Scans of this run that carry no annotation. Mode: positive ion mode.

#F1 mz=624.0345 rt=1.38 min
ion at 269.934, 22
ion at 351.958, 22
ion at 393.969, 43
ion at 413.977, 61
ion at 415.974, 41
ion at 455.988, 36
ion at 475.994, 24
ion at 477.990, 50
ion at 540.007, 141
ion at 541.016, 32
ion at 558.018, 44
ion at 559.017, 26
ion at 622.028, 999

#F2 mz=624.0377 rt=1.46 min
ion at 269.939, 22
ion at 311.953, 30
ion at 331.953, 24
ion at 334.932, 20
ion at 393.968, 57
ion at 411.984, 21
ion at 413.981, 61
ion at 415.973, 55
ion at 455.989, 27
ion at 475.993, 55
ion at 477.989, 82
ion at 478.984, 21
ion at 540.006, 130
ion at 541.010, 23
ion at 558.018, 72
ion at 622.029, 999
ion at 624.030, 55

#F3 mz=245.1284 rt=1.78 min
ion at 102.087, 168
ion at 106.085, 870
ion at 119.088, 223
ion at 120.082, 180
ion at 124.092, 168
ion at 131.001, 243
ion at 139.005, 137
ion at 144.079, 345
ion at 145.081, 223
ion at 148.077, 215
ion at 153.068, 168
ion at 158.952, 192
ion at 164.090, 188
ion at 176.070, 235
ion at 180.171, 286
ion at 183.191, 180
ion at 184.209, 219
ion at 185.217, 262
ion at 187.020, 157
ion at 191.178, 141
ion at 195.909, 168
ion at 200.202, 251
ion at 202.219, 188
ion at 228.232, 999
ion at 229.233, 180
ion at 230.239, 200
ion at 236.084, 172
ion at 239.136, 266

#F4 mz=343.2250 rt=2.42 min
ion at 97.103, 115
ion at 107.088, 92
ion at 118.086, 107
ion at 134.097, 95
ion at 136.061, 97
ion at 145.108, 89
ion at 153.127, 99
ion at 159.081, 89
ion at 159.961, 85
ion at 161.067, 112
ion at 164.929, 95
ion at 171.079, 122
ion at 174.917, 109
ion at 187.116, 95
ion at 193.071, 102
ion at 227.152, 87
ion at 233.083, 94
ion at 241.157, 87
ion at 254.169, 130
ion at 264.217, 107
ion at 274.210, 82
ion at 283.271, 112
ion at 296.307, 100
ion at 297.290, 100
ion at 325.208, 82
ion at 327.182, 85
ion at 341.315, 85
ion at 343.227, 999

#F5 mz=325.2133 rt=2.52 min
ion at 94.046, 62
ion at 121.101, 93
ion at 137.134, 82
ion at 139.106, 55
ion at 143.087, 73
ion at 149.132, 57
ion at 165.123, 63
ion at 167.055, 55
ion at 167.109, 71
ion at 171.123, 80
ion at 181.163, 63
ion at 184.976, 65
ion at 185.095, 76
ion at 185.139, 61
ion at 191.987, 59
ion at 192.866, 68
ion at 193.109, 67
ion at 205.059, 66
ion at 220.180, 85
ion at 224.100, 66
ion at 227.193, 67
ion at 245.121, 74
ion at 253.162, 55
ion at 282.203, 55
ion at 285.291, 83
ion at 286.282, 63
ion at 323.200, 80
ion at 325.213, 999

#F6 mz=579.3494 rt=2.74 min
ion at 106.029, 92
ion at 123.113, 92
ion at 124.098, 115
ion at 170.061, 96
ion at 173.097, 87
ion at 239.921, 87
ion at 277.210, 89
ion at 287.157, 107
ion at 291.254, 99
ion at 301.140, 329
ion at 302.145, 106
ion at 305.245, 92
ion at 308.225, 96
ion at 311.255, 89
ion at 313.239, 106
ion at 315.146, 110
ion at 322.241, 90
ion at 325.216, 95
ion at 327.228, 418
ion at 328.236, 92
ion at 335.256, 113
ion at 343.226, 104
ion at 357.247, 101
ion at 393.211, 92
ion at 475.449, 99
ion at 485.741, 96
ion at 576.416, 360
ion at 579.348, 999

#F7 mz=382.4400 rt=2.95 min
ion at 95.082, 58
ion at 107.086, 73
ion at 142.121, 71
ion at 145.103, 76
ion at 147.117, 55
ion at 162.011, 56
ion at 163.146, 74
ion at 164.916, 62
ion at 167.008, 52
ion at 170.154, 53
ion at 179.143, 71
ion at 186.219, 110
ion at 214.257, 178
ion at 229.232, 60
ion at 239.062, 57
ion at 253.191, 59
ion at 262.827, 59
ion at 271.125, 57
ion at 276.998, 60
ion at 295.804, 64
ion at 325.175, 68
ion at 343.286, 65
ion at 344.219, 56
ion at 344.247, 53
ion at 344.306, 61
ion at 354.251, 55
ion at 366.172, 58
ion at 382.441, 999

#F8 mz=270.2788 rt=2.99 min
ion at 97.062, 272
ion at 105.068, 270
ion at 111.080, 262
ion at 121.065, 188
ion at 123.083, 430
ion at 133.101, 254
ion at 137.095, 310
ion at 145.101, 613
ion at 147.077, 270
ion at 156.092, 201
ion at 157.100, 341
ion at 159.086, 229
ion at 161.096, 231
ion at 163.111, 417
ion at 171.118, 371
ion at 173.098, 341
ion at 173.128, 254
ion at 173.135, 241
ion at 174.103, 214
ion at 175.117, 224
ion at 188.117, 450
ion at 189.163, 254
ion at 201.164, 816
ion at 202.136, 272
ion at 215.142, 257
ion at 241.160, 196
ion at 258.197, 999
ion at 270.279, 819

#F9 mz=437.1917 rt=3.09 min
ion at 122.043, 115
ion at 140.069, 110
ion at 151.073, 104
ion at 153.041, 120
ion at 153.088, 99
ion at 158.997, 174
ion at 173.008, 180
ion at 173.123, 96
ion at 174.017, 102
ion at 175.003, 112
ion at 177.006, 99
ion at 189.007, 109
ion at 189.126, 151
ion at 193.007, 127
ion at 210.105, 101
ion at 211.091, 106
ion at 213.019, 104
ion at 219.182, 190
ion at 220.101, 117
ion at 226.083, 106
ion at 227.184, 110
ion at 303.122, 179
ion at 311.172, 104
ion at 313.215, 117
ion at 326.808, 101
ion at 329.170, 109
ion at 350.188, 97
ion at 437.191, 999

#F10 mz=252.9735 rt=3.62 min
ion at 99.948, 70
ion at 115.963, 999
ion at 116.965, 94
ion at 117.960, 504
ion at 118.956, 93
ion at 119.954, 114
ion at 125.954, 88
ion at 133.973, 128
ion at 141.002, 77
ion at 143.082, 76
ion at 150.980, 116
ion at 153.891, 76
ion at 154.990, 68
ion at 159.005, 88
ion at 171.987, 68
ion at 172.087, 68
ion at 176.987, 77
ion at 181.018, 107
ion at 190.870, 77
ion at 196.060, 96
ion at 208.879, 77
ion at 214.962, 74
ion at 215.881, 82
ion at 222.897, 71
ion at 223.110, 90
ion at 238.135, 76
ion at 240.892, 76
ion at 245.881, 97

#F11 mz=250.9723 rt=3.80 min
ion at 99.985, 103
ion at 107.976, 77
ion at 115.959, 999
ion at 116.957, 155
ion at 117.959, 163
ion at 131.975, 98
ion at 132.979, 98
ion at 133.922, 82
ion at 133.969, 486
ion at 134.966, 114
ion at 137.095, 95
ion at 149.005, 77
ion at 149.985, 93
ion at 150.126, 106
ion at 153.903, 84
ion at 155.892, 84
ion at 165.954, 115
ion at 168.951, 77
ion at 169.934, 82
ion at 175.080, 87
ion at 189.163, 80
ion at 190.881, 106
ion at 191.181, 80
ion at 192.946, 77
ion at 197.853, 77
ion at 201.003, 92
ion at 206.916, 123
ion at 214.865, 90

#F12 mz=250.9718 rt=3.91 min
ion at 96.936, 96
ion at 113.964, 96
ion at 115.960, 999
ion at 117.959, 114
ion at 119.086, 82
ion at 131.970, 82
ion at 132.906, 120
ion at 133.971, 173
ion at 134.017, 86
ion at 134.971, 87
ion at 139.961, 72
ion at 149.076, 75
ion at 150.938, 84
ion at 151.986, 114
ion at 153.893, 107
ion at 156.996, 75
ion at 168.925, 89
ion at 181.899, 98
ion at 182.079, 75
ion at 185.921, 86
ion at 195.012, 80
ion at 198.917, 79
ion at 206.959, 79
ion at 211.936, 119
ion at 213.864, 86
ion at 217.886, 91
ion at 228.871, 65
ion at 230.094, 93

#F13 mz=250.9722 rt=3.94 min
ion at 94.956, 97
ion at 98.952, 67
ion at 113.964, 207
ion at 115.961, 999
ion at 116.960, 98
ion at 117.963, 107
ion at 125.867, 61
ion at 126.989, 79
ion at 131.969, 105
ion at 132.972, 116
ion at 133.970, 485
ion at 134.964, 86
ion at 145.101, 116
ion at 149.983, 119
ion at 156.985, 230
ion at 159.120, 60
ion at 160.988, 68
ion at 170.990, 86
ion at 172.953, 79
ion at 185.878, 77
ion at 190.870, 68
ion at 192.946, 90
ion at 210.102, 74
ion at 218.820, 68
ion at 231.048, 88
ion at 239.081, 82
ion at 241.003, 68
ion at 249.218, 112

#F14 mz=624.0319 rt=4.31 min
ion at 329.961, 36
ion at 331.953, 40
ion at 333.947, 22
ion at 334.907, 23
ion at 349.965, 21
ion at 351.964, 48
ion at 373.961, 29
ion at 393.969, 44
ion at 415.975, 23
ion at 433.982, 22
ion at 455.978, 33
ion at 475.988, 38
ion at 477.986, 60
ion at 540.003, 178
ion at 541.002, 24
ion at 558.010, 32
ion at 559.025, 25
ion at 622.029, 999
ion at 624.030, 51

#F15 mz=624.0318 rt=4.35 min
ion at 125.988, 21
ion at 269.937, 36
ion at 292.920, 30
ion at 331.956, 45
ion at 373.961, 21
ion at 391.975, 22
ion at 393.966, 27
ion at 395.962, 21
ion at 413.977, 32
ion at 415.972, 33
ion at 416.961, 26
ion at 455.987, 44
ion at 475.993, 23
ion at 477.991, 44
ion at 478.983, 25
ion at 538.009, 21
ion at 540.003, 173
ion at 558.016, 44
ion at 622.029, 999
ion at 624.032, 33

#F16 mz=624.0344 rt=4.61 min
ion at 204.977, 22
ion at 254.929, 24
ion at 289.946, 21
ion at 290.924, 22
ion at 309.947, 25
ion at 331.952, 38
ion at 373.959, 23
ion at 390.327, 21
ion at 393.969, 57
ion at 411.980, 23
ion at 414.981, 23
ion at 415.977, 35
ion at 455.988, 27
ion at 475.998, 50
ion at 477.989, 62
ion at 540.005, 220
ion at 541.008, 46
ion at 558.021, 45
ion at 559.015, 23
ion at 622.028, 999
ion at 624.033, 48

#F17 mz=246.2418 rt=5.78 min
ion at 102.091, 76
ion at 105.069, 83
ion at 106.084, 76
ion at 114.092, 80
ion at 117.073, 80
ion at 120.074, 57
ion at 120.088, 130
ion at 121.066, 84
ion at 123.102, 63
ion at 131.078, 68
ion at 140.924, 55
ion at 144.075, 47
ion at 145.103, 66
ion at 149.010, 71
ion at 154.073, 88
ion at 169.921, 102
ion at 172.110, 52
ion at 180.906, 66
ion at 183.081, 57
ion at 192.086, 51
ion at 197.934, 47
ion at 202.219, 84
ion at 217.130, 56
ion at 221.001, 79
ion at 228.237, 249
ion at 229.241, 45
ion at 236.188, 106
ion at 246.243, 999

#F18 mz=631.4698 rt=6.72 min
ion at 156.170, 39
ion at 180.115, 35
ion at 190.900, 35
ion at 203.014, 40
ion at 206.162, 37
ion at 234.949, 44
ion at 284.814, 36
ion at 301.136, 93
ion at 304.062, 37
ion at 307.265, 34
ion at 321.238, 98
ion at 323.216, 91
ion at 323.249, 41
ion at 325.219, 40
ion at 327.229, 999
ion at 328.231, 271
ion at 329.244, 119
ion at 335.131, 51
ion at 335.220, 39
ion at 336.240, 34
ion at 344.229, 39
ion at 349.235, 72
ion at 350.173, 39
ion at 351.248, 55
ion at 353.258, 35
ion at 385.168, 40
ion at 405.181, 36
ion at 438.076, 39

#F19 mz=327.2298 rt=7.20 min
ion at 107.083, 106
ion at 109.101, 95
ion at 124.083, 95
ion at 124.986, 137
ion at 128.004, 97
ion at 163.147, 108
ion at 176.115, 93
ion at 176.863, 92
ion at 191.002, 99
ion at 193.865, 108
ion at 196.879, 117
ion at 202.871, 101
ion at 204.871, 92
ion at 212.879, 313
ion at 215.881, 147
ion at 217.886, 153
ion at 218.885, 110
ion at 220.866, 101
ion at 229.895, 101
ion at 233.897, 117
ion at 238.872, 155
ion at 243.224, 119
ion at 244.882, 126
ion at 245.881, 95
ion at 261.902, 93
ion at 263.904, 97
ion at 325.209, 145
ion at 327.229, 999

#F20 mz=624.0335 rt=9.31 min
ion at 184.963, 25
ion at 209.975, 23
ion at 227.925, 26
ion at 267.940, 26
ion at 287.947, 21
ion at 289.941, 26
ion at 291.942, 34
ion at 311.946, 24
ion at 331.954, 49
ion at 393.971, 43
ion at 415.972, 32
ion at 455.988, 61
ion at 457.989, 24
ion at 475.994, 60
ion at 477.987, 55
ion at 540.004, 184
ion at 558.015, 71
ion at 622.029, 999
ion at 624.041, 28

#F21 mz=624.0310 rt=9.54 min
ion at 206.970, 23
ion at 245.939, 20
ion at 289.944, 25
ion at 331.951, 52
ion at 333.951, 26
ion at 336.957, 23
ion at 353.961, 24
ion at 354.941, 21
ion at 393.971, 55
ion at 415.972, 45
ion at 455.984, 35
ion at 475.991, 32
ion at 477.988, 51
ion at 540.008, 169
ion at 541.003, 23
ion at 558.014, 47
ion at 622.028, 999
ion at 624.032, 36

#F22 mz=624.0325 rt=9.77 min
ion at 212.918, 25
ion at 245.935, 21
ion at 267.938, 22
ion at 289.940, 33
ion at 329.957, 22
ion at 331.951, 53
ion at 371.971, 21
ion at 373.957, 33
ion at 391.969, 21
ion at 393.972, 22
ion at 411.984, 26
ion at 415.974, 24
ion at 433.996, 26
ion at 455.990, 33
ion at 457.979, 26
ion at 475.991, 92
ion at 476.983, 23
ion at 477.988, 64
ion at 540.008, 159
ion at 558.018, 50
ion at 622.029, 999
ion at 624.026, 24

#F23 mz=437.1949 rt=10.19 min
ion at 98.982, 74
ion at 109.105, 140
ion at 125.095, 85
ion at 132.972, 89
ion at 142.952, 101
ion at 159.969, 95
ion at 183.116, 74
ion at 192.952, 86
ion at 206.148, 92
ion at 211.100, 80
ion at 215.146, 87
ion at 221.155, 76
ion at 224.910, 106
ion at 239.140, 85
ion at 255.896, 92
ion at 256.084, 99
ion at 259.096, 105
ion at 261.102, 85
ion at 265.220, 92
ion at 277.108, 95
ion at 283.120, 85
ion at 301.220, 83
ion at 304.125, 117
ion at 304.808, 90
ion at 311.294, 79
ion at 320.049, 76
ion at 337.236, 96
ion at 437.194, 999

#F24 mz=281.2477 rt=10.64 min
ion at 91.078, 72
ion at 93.070, 80
ion at 95.080, 75
ion at 105.069, 77
ion at 107.086, 75
ion at 108.094, 81
ion at 119.089, 90
ion at 121.103, 211
ion at 125.096, 99
ion at 131.083, 84
ion at 133.103, 74
ion at 134.096, 86
ion at 135.116, 130
ion at 139.116, 76
ion at 143.084, 79
ion at 149.023, 999
ion at 149.050, 77
ion at 150.025, 283
ion at 151.031, 110
ion at 151.095, 77
ion at 156.153, 97
ion at 165.036, 79
ion at 169.098, 99
ion at 180.086, 75
ion at 195.882, 80
ion at 233.095, 87
ion at 233.131, 90
ion at 264.147, 74

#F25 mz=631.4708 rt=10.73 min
ion at 162.903, 45
ion at 207.216, 43
ion at 241.244, 40
ion at 244.941, 43
ion at 247.244, 42
ion at 288.253, 41
ion at 303.148, 53
ion at 305.234, 58
ion at 321.237, 144
ion at 321.291, 43
ion at 322.244, 43
ion at 323.196, 43
ion at 323.221, 68
ion at 324.130, 41
ion at 324.176, 55
ion at 325.216, 94
ion at 327.229, 999
ion at 328.232, 306
ion at 329.237, 68
ion at 331.224, 60
ion at 332.098, 43
ion at 335.249, 146
ion at 336.264, 57
ion at 337.237, 114
ion at 350.233, 47
ion at 351.244, 162
ion at 429.171, 43
ion at 543.348, 48

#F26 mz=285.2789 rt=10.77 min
ion at 95.085, 408
ion at 111.081, 472
ion at 121.065, 429
ion at 121.100, 527
ion at 133.103, 480
ion at 135.080, 637
ion at 135.117, 510
ion at 145.066, 493
ion at 145.100, 986
ion at 147.119, 616
ion at 151.113, 523
ion at 155.086, 519
ion at 156.093, 497
ion at 157.101, 816
ion at 159.117, 616
ion at 161.129, 527
ion at 171.078, 450
ion at 173.096, 408
ion at 177.126, 578
ion at 181.099, 412
ion at 183.117, 599
ion at 197.131, 476
ion at 199.112, 514
ion at 199.147, 429
ion at 201.123, 999
ion at 225.161, 425
ion at 257.230, 463
ion at 283.206, 718

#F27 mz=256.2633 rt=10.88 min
ion at 95.086, 58
ion at 102.091, 106
ion at 105.068, 75
ion at 107.084, 55
ion at 116.107, 52
ion at 139.112, 53
ion at 144.133, 57
ion at 147.079, 55
ion at 149.127, 49
ion at 152.059, 58
ion at 153.130, 67
ion at 156.135, 56
ion at 164.837, 63
ion at 169.085, 50
ion at 172.094, 71
ion at 175.117, 50
ion at 181.005, 63
ion at 194.097, 51
ion at 195.142, 75
ion at 199.111, 56
ion at 201.127, 50
ion at 202.132, 55
ion at 203.088, 65
ion at 214.242, 67
ion at 228.123, 62
ion at 251.911, 59
ion at 254.195, 57
ion at 256.263, 999

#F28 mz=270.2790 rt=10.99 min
ion at 105.087, 443
ion at 107.098, 394
ion at 121.107, 383
ion at 123.119, 383
ion at 131.084, 524
ion at 135.079, 761
ion at 137.137, 378
ion at 147.082, 524
ion at 148.095, 367
ion at 149.096, 902
ion at 159.119, 491
ion at 161.093, 373
ion at 161.135, 362
ion at 163.112, 421
ion at 167.092, 362
ion at 173.097, 605
ion at 179.082, 389
ion at 188.119, 745
ion at 189.129, 383
ion at 199.150, 464
ion at 201.163, 799
ion at 212.159, 367
ion at 215.139, 567
ion at 215.178, 470
ion at 239.047, 373
ion at 245.187, 394
ion at 258.197, 967
ion at 270.277, 999

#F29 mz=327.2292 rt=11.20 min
ion at 95.083, 94
ion at 115.966, 140
ion at 117.961, 94
ion at 124.083, 89
ion at 126.967, 114
ion at 128.962, 92
ion at 135.119, 117
ion at 139.111, 114
ion at 142.121, 117
ion at 145.120, 87
ion at 165.113, 138
ion at 167.147, 90
ion at 193.870, 90
ion at 201.246, 99
ion at 212.880, 87
ion at 215.891, 110
ion at 220.142, 119
ion at 220.866, 131
ion at 230.867, 140
ion at 236.115, 94
ion at 240.883, 92
ion at 243.888, 128
ion at 244.894, 103
ion at 245.034, 122
ion at 245.879, 190
ion at 285.271, 119
ion at 325.213, 177
ion at 327.228, 999

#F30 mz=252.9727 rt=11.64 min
ion at 97.970, 72
ion at 115.963, 999
ion at 116.973, 104
ion at 117.960, 667
ion at 118.957, 86
ion at 119.954, 106
ion at 119.979, 124
ion at 120.950, 86
ion at 126.966, 85
ion at 131.977, 98
ion at 133.971, 72
ion at 135.966, 96
ion at 137.967, 106
ion at 138.963, 85
ion at 144.094, 76
ion at 147.112, 122
ion at 150.948, 76
ion at 171.943, 96
ion at 173.907, 83
ion at 174.972, 76
ion at 184.934, 119
ion at 184.985, 91
ion at 186.923, 138
ion at 205.891, 85
ion at 211.939, 81
ion at 213.106, 78
ion at 214.877, 76
ion at 237.090, 73

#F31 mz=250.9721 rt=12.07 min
ion at 97.992, 86
ion at 107.931, 83
ion at 113.965, 62
ion at 115.959, 999
ion at 116.961, 70
ion at 117.997, 73
ion at 126.086, 68
ion at 126.969, 86
ion at 130.937, 80
ion at 133.969, 195
ion at 134.969, 144
ion at 145.067, 75
ion at 148.908, 69
ion at 151.011, 95
ion at 153.024, 88
ion at 155.877, 83
ion at 167.001, 95
ion at 169.973, 72
ion at 170.960, 109
ion at 173.047, 64
ion at 185.052, 126
ion at 185.943, 83
ion at 188.969, 72
ion at 191.918, 68
ion at 212.865, 65
ion at 225.877, 95
ion at 225.955, 86
ion at 234.971, 58

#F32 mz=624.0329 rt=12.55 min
ion at 125.990, 49
ion at 243.934, 21
ion at 245.937, 24
ion at 270.981, 22
ion at 274.933, 25
ion at 289.945, 36
ion at 291.940, 30
ion at 329.961, 27
ion at 331.955, 43
ion at 351.950, 20
ion at 353.951, 36
ion at 393.970, 33
ion at 398.983, 22
ion at 413.974, 43
ion at 415.972, 35
ion at 455.976, 39
ion at 475.991, 63
ion at 477.987, 50
ion at 540.005, 138
ion at 541.010, 24
ion at 558.019, 55
ion at 622.029, 999

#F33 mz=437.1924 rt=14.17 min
ion at 119.087, 88
ion at 129.968, 72
ion at 159.082, 78
ion at 164.931, 65
ion at 164.988, 59
ion at 189.005, 87
ion at 192.839, 70
ion at 218.943, 61
ion at 227.118, 60
ion at 239.084, 61
ion at 249.086, 72
ion at 271.052, 61
ion at 302.162, 77
ion at 304.083, 80
ion at 315.802, 72
ion at 332.394, 77
ion at 333.156, 66
ion at 341.160, 67
ion at 343.112, 107
ion at 354.232, 81
ion at 378.959, 63
ion at 379.188, 84
ion at 395.283, 69
ion at 403.218, 67
ion at 412.116, 160
ion at 413.158, 118
ion at 434.352, 67
ion at 437.190, 999

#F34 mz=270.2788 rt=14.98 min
ion at 102.090, 176
ion at 102.109, 108
ion at 105.068, 171
ion at 109.065, 218
ion at 123.119, 111
ion at 130.122, 127
ion at 131.085, 122
ion at 145.100, 174
ion at 147.079, 162
ion at 147.117, 341
ion at 157.101, 200
ion at 159.112, 164
ion at 161.095, 143
ion at 163.108, 190
ion at 167.137, 111
ion at 176.118, 108
ion at 187.146, 148
ion at 189.142, 134
ion at 189.162, 136
ion at 195.126, 110
ion at 201.126, 162
ion at 201.166, 190
ion at 211.141, 122
ion at 230.142, 188
ion at 230.169, 108
ion at 258.197, 487
ion at 268.265, 115
ion at 270.281, 999

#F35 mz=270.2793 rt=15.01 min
ion at 97.067, 532
ion at 105.069, 403
ion at 107.087, 659
ion at 111.079, 435
ion at 116.105, 410
ion at 123.085, 487
ion at 123.120, 442
ion at 135.083, 672
ion at 141.073, 403
ion at 145.029, 410
ion at 145.104, 999
ion at 147.118, 717
ion at 163.109, 403
ion at 163.151, 423
ion at 165.136, 480
ion at 181.061, 416
ion at 185.134, 468
ion at 186.222, 506
ion at 189.160, 577
ion at 197.130, 480
ion at 199.151, 730
ion at 201.166, 807
ion at 203.143, 756
ion at 213.775, 416
ion at 215.140, 429
ion at 229.162, 608
ion at 258.198, 577
ion at 270.282, 916

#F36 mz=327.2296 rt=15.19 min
ion at 95.084, 92
ion at 96.087, 83
ion at 123.082, 82
ion at 143.090, 79
ion at 145.099, 90
ion at 147.083, 97
ion at 151.080, 99
ion at 155.084, 79
ion at 157.148, 99
ion at 164.147, 100
ion at 166.096, 85
ion at 184.024, 80
ion at 187.160, 80
ion at 202.865, 99
ion at 215.891, 108
ion at 230.143, 113
ion at 233.189, 76
ion at 233.904, 145
ion at 235.896, 148
ion at 237.897, 97
ion at 243.883, 77
ion at 244.889, 79
ion at 246.886, 87
ion at 251.203, 79
ion at 255.887, 80
ion at 277.297, 108
ion at 299.206, 92
ion at 327.231, 999

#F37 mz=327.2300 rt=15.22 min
ion at 95.086, 126
ion at 111.116, 140
ion at 126.965, 111
ion at 154.985, 148
ion at 157.096, 137
ion at 162.949, 109
ion at 188.143, 109
ion at 192.870, 215
ion at 212.878, 168
ion at 215.896, 199
ion at 216.115, 133
ion at 219.883, 157
ion at 222.862, 115
ion at 229.221, 111
ion at 233.903, 133
ion at 235.905, 115
ion at 241.161, 153
ion at 242.871, 168
ion at 243.884, 129
ion at 244.239, 173
ion at 245.884, 129
ion at 251.904, 113
ion at 263.050, 115
ion at 285.275, 115
ion at 287.795, 140
ion at 304.295, 144
ion at 325.217, 233
ion at 327.230, 999

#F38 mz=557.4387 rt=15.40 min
ion at 154.812, 92
ion at 164.988, 97
ion at 184.891, 75
ion at 194.028, 80
ion at 205.042, 109
ion at 218.001, 95
ion at 242.849, 85
ion at 246.109, 87
ion at 250.919, 87
ion at 259.941, 89
ion at 293.214, 99
ion at 299.257, 85
ion at 301.206, 85
ion at 302.802, 120
ion at 303.965, 107
ion at 313.208, 85
ion at 315.185, 97
ion at 332.964, 80
ion at 340.808, 77
ion at 378.886, 85
ion at 390.673, 80
ion at 400.728, 87
ion at 411.238, 95
ion at 411.931, 82
ion at 417.059, 74
ion at 437.212, 87
ion at 478.723, 92
ion at 557.432, 999

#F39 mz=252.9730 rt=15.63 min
ion at 97.952, 129
ion at 98.983, 111
ion at 115.964, 999
ion at 116.946, 97
ion at 116.966, 89
ion at 117.960, 753
ion at 118.997, 103
ion at 119.954, 244
ion at 125.961, 193
ion at 126.969, 211
ion at 128.961, 141
ion at 133.084, 123
ion at 133.972, 89
ion at 140.008, 97
ion at 144.087, 89
ion at 144.988, 135
ion at 152.965, 111
ion at 153.940, 99
ion at 160.981, 117
ion at 167.919, 131
ion at 170.919, 121
ion at 176.942, 97
ion at 208.885, 91
ion at 218.238, 125
ion at 218.870, 123
ion at 219.921, 113
ion at 240.846, 131
ion at 251.121, 101

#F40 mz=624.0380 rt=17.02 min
ion at 101.989, 24
ion at 246.921, 28
ion at 331.955, 23
ion at 353.960, 29
ion at 393.966, 49
ion at 395.970, 33
ion at 413.976, 27
ion at 415.973, 57
ion at 455.988, 23
ion at 457.983, 29
ion at 475.997, 44
ion at 477.983, 95
ion at 540.004, 141
ion at 541.012, 26
ion at 558.019, 66
ion at 559.026, 34
ion at 622.029, 999
ion at 622.121, 24
ion at 624.037, 53

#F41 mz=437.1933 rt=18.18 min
ion at 103.038, 93
ion at 121.108, 88
ion at 170.996, 102
ion at 172.082, 90
ion at 178.007, 95
ion at 179.032, 102
ion at 194.993, 98
ion at 195.118, 118
ion at 218.027, 111
ion at 241.117, 91
ion at 245.972, 95
ion at 256.065, 109
ion at 267.046, 79
ion at 282.177, 102
ion at 299.130, 107
ion at 309.131, 84
ion at 317.048, 118
ion at 321.160, 104
ion at 327.226, 75
ion at 336.091, 77
ion at 341.095, 75
ion at 341.157, 82
ion at 344.256, 95
ion at 347.224, 82
ion at 361.302, 121
ion at 381.135, 84
ion at 404.206, 79
ion at 437.195, 999

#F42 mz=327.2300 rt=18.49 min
ion at 135.122, 114
ion at 142.076, 85
ion at 146.963, 80
ion at 147.078, 112
ion at 154.120, 85
ion at 155.042, 83
ion at 157.101, 98
ion at 161.138, 96
ion at 173.097, 110
ion at 176.034, 90
ion at 183.112, 103
ion at 187.108, 112
ion at 187.168, 156
ion at 198.139, 98
ion at 199.024, 98
ion at 199.114, 112
ion at 207.117, 98
ion at 216.068, 103
ion at 216.200, 92
ion at 239.146, 92
ion at 243.057, 85
ion at 253.166, 80
ion at 261.173, 92
ion at 265.250, 89
ion at 268.142, 128
ion at 285.283, 106
ion at 325.214, 344
ion at 327.229, 999

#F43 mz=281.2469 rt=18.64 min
ion at 91.055, 79
ion at 93.035, 78
ion at 100.077, 84
ion at 101.062, 76
ion at 105.067, 67
ion at 107.083, 117
ion at 109.070, 75
ion at 121.030, 114
ion at 121.099, 70
ion at 121.896, 74
ion at 123.117, 55
ion at 130.070, 61
ion at 139.108, 128
ion at 149.022, 999
ion at 150.027, 355
ion at 165.128, 81
ion at 168.092, 71
ion at 175.154, 97
ion at 184.890, 74
ion at 195.174, 57
ion at 199.147, 58
ion at 205.153, 67
ion at 212.106, 67
ion at 215.180, 72
ion at 223.104, 68
ion at 251.146, 57
ion at 253.156, 71
ion at 279.156, 59

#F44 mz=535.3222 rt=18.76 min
ion at 91.051, 90
ion at 129.095, 81
ion at 147.124, 100
ion at 165.016, 77
ion at 165.164, 87
ion at 167.063, 81
ion at 178.978, 92
ion at 191.129, 96
ion at 194.044, 108
ion at 211.147, 100
ion at 217.139, 75
ion at 245.224, 86
ion at 249.080, 95
ion at 255.152, 80
ion at 282.107, 95
ion at 293.201, 80
ion at 300.127, 90
ion at 313.993, 89
ion at 326.223, 87
ion at 347.156, 98
ion at 383.139, 93
ion at 395.248, 83
ion at 409.186, 78
ion at 489.310, 78
ion at 497.345, 83
ion at 501.334, 86
ion at 533.390, 143
ion at 535.325, 999

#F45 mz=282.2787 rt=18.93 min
ion at 107.084, 479
ion at 117.069, 449
ion at 128.104, 258
ion at 129.072, 475
ion at 134.098, 378
ion at 135.115, 999
ion at 149.021, 411
ion at 150.030, 352
ion at 153.128, 464
ion at 155.082, 299
ion at 155.121, 266
ion at 159.082, 337
ion at 163.149, 355
ion at 171.083, 266
ion at 171.115, 397
ion at 173.093, 314
ion at 175.110, 318
ion at 187.114, 348
ion at 187.146, 307
ion at 191.146, 284
ion at 195.118, 277
ion at 199.111, 374
ion at 202.867, 258
ion at 211.116, 266
ion at 225.157, 464
ion at 229.162, 273
ion at 241.156, 326
ion at 267.218, 277

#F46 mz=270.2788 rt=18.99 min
ion at 58.054, 214
ion at 95.081, 202
ion at 95.103, 202
ion at 109.101, 261
ion at 121.101, 316
ion at 123.078, 211
ion at 130.960, 202
ion at 133.101, 223
ion at 135.076, 202
ion at 137.097, 214
ion at 143.090, 295
ion at 145.103, 410
ion at 147.114, 226
ion at 149.098, 285
ion at 161.131, 267
ion at 163.108, 425
ion at 171.114, 512
ion at 175.117, 214
ion at 186.224, 391
ion at 187.108, 301
ion at 194.191, 245
ion at 197.134, 428
ion at 201.125, 214
ion at 201.164, 686
ion at 214.136, 202
ion at 245.186, 248
ion at 258.197, 832
ion at 270.278, 999

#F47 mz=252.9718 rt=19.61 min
ion at 71.091, 128
ion at 97.955, 121
ion at 113.958, 80
ion at 115.964, 999
ion at 116.970, 90
ion at 117.960, 780
ion at 122.952, 98
ion at 125.972, 152
ion at 133.930, 99
ion at 133.967, 186
ion at 135.980, 101
ion at 139.078, 83
ion at 147.081, 81
ion at 150.985, 70
ion at 152.936, 90
ion at 155.084, 98
ion at 170.028, 72
ion at 170.999, 134
ion at 172.867, 85
ion at 172.990, 107
ion at 174.983, 99
ion at 179.924, 81
ion at 184.952, 74
ion at 196.060, 80
ion at 211.930, 96
ion at 223.874, 80
ion at 227.953, 96
ion at 238.099, 117

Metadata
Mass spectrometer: maXis
Run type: blank
Study: Cave Bacteria Metabolic Profiling
